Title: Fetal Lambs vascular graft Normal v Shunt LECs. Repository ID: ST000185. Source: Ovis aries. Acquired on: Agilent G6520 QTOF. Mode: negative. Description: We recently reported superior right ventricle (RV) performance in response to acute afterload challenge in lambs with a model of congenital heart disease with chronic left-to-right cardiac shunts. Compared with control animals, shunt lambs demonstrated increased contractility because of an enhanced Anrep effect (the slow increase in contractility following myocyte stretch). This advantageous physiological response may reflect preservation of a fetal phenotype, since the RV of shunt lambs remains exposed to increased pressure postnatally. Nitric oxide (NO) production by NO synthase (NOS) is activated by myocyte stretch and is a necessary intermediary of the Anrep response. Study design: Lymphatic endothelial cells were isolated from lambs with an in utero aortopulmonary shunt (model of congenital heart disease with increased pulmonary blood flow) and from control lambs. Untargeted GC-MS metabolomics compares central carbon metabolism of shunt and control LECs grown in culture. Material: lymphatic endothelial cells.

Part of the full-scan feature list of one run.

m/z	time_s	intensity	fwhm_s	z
233.043	1765	1.7e3	14	-
1015.984	1774	2.8e3	129	-
116.962	1779	1.7e3	142	-
302.989	1782	2.0e3	38	-
192.993	1783	2.1e3	7	-
412.838	1783	1.6e3	36	-
983.994	1786	4.8e3	223	-
233.045	1787	1.7e3	99	-
192.883	1787	1.6e3	90	-
249.014	1793	6.9e3	140	-
115.076	1799	1.7e3	235	-
249.015	1802	6.6e3	10	-
410.856	1802	1.7e3	100	-
304.987	1812	1.6e3	68	-
282.252	1814	2.1e3	92	-
193.030	1819	2.2e3	15	-
325.187	1820	2.1e3	24	-
194.885	1820	2.0e3	12	-
192.882	1820	1.8e3	37	-
276.947	1820	1.7e3	104	-
249.012	1823	7.4e3	19	-
192.993	1824	2.2e3	29	-
235.014	1827	3.1e3	6	-
199.172	1833	1.7e3	8	-
436.861	1836	1.6e3	41	-
193.034	1837	2.0e3	8	-
235.003	1840	3.0e3	10	-
396.860	1843	1.9e3	104	1
336.897	1844	1.9e3	73	-
408.861	1845	1.6e3	137	-
193.030	1847	1.8e3	9	-
1030.007	1852	2.2e3	10	-
292.891	1852	1.8e3	52	-
978.977	1871	1.7e3	229	-
192.993	1873	2.1e3	71	-
193.033	1874	1.6e3	12	-
248.972	1878	1.6e4	214	-
194.889	1878	2.2e3	17	-
227.201	1882	2.3e3	184	-
254.901	1885	1.8e3	228	-
282.252	1886	2.0e3	108	-
192.882	1894	1.8e3	93	-
300.991	1898	3.8e3	242	-
235.002	1900	3.4e3	11	-
249.010	1901	7.4e3	7	-
194.889	1901	1.7e3	11	-
410.854	1909	1.6e3	47	-
305.220	1912	1.7e3	11	-
248.975	1913	1.6e4	14	-
171.136	1917	2.9e3	12	-
194.885	1918	1.7e3	10	-
249.015	1919	7.0e3	33	1
193.022	1921	2.1e3	10	-
192.993	1930	2.1e3	22	-
171.138	1932	2.6e3	321	-
235.011	1939	3.0e3	7	-
193.032	1942	1.7e3	12	-
235.036	1946	2.2e3	6	-
248.972	1956	1.6e4	44	-
256.235	1961	2.2e3	8	-
171.135	1965	2.3e3	8	-
248.976	1966	1.5e4	9	-
194.888	1967	1.6e3	4	-
194.885	1971	1.7e3	5	-
193.031	1972	1.7e3	6	-
192.993	1976	2.0e3	20	-
410.855	1977	1.7e3	86	-
248.972	1978	1.7e4	31	-
192.881	1980	1.7e3	32	-
284.267	1980	1.7e3	245	-
171.138	1983	2.6e3	88	-
304.987	1983	1.8e3	51	-
116.962	1983	1.6e3	131	-
233.045	1984	1.9e3	147	-
192.993	1989	2.0e3	14	-
193.030	1996	2.1e3	16	-
276.947	1996	1.6e3	128	-
196.877	2001	1.6e3	66	-
171.136	2003	2.3e3	11	-
194.887	2004	1.7e3	41	-
233.045	2010	2.0e3	103	1
249.015	2012	6.9e3	13	-
235.010	2022	3.8e3	8	-
249.015	2035	7.2e3	16	-
438.857	2035	1.6e3	32	-
193.032	2038	1.8e3	9	-
235.010	2044	3.9e3	12	-
192.882	2047	1.7e3	54	-
252.902	2048	1.6e3	108	-
302.988	2051	2.4e3	260	1
256.236	2051	2.3e3	131	-
235.009	2057	3.6e3	12	-
194.886	2068	1.7e3	32	-
305.219	2068	1.6e3	30	-
302.987	2079	1.8e3	7	-
235.003	2083	3.5e3	11	-
304.986	2084	1.7e3	13	-
193.033	2086	1.6e3	5	-
410.854	2094	1.6e3	61	-
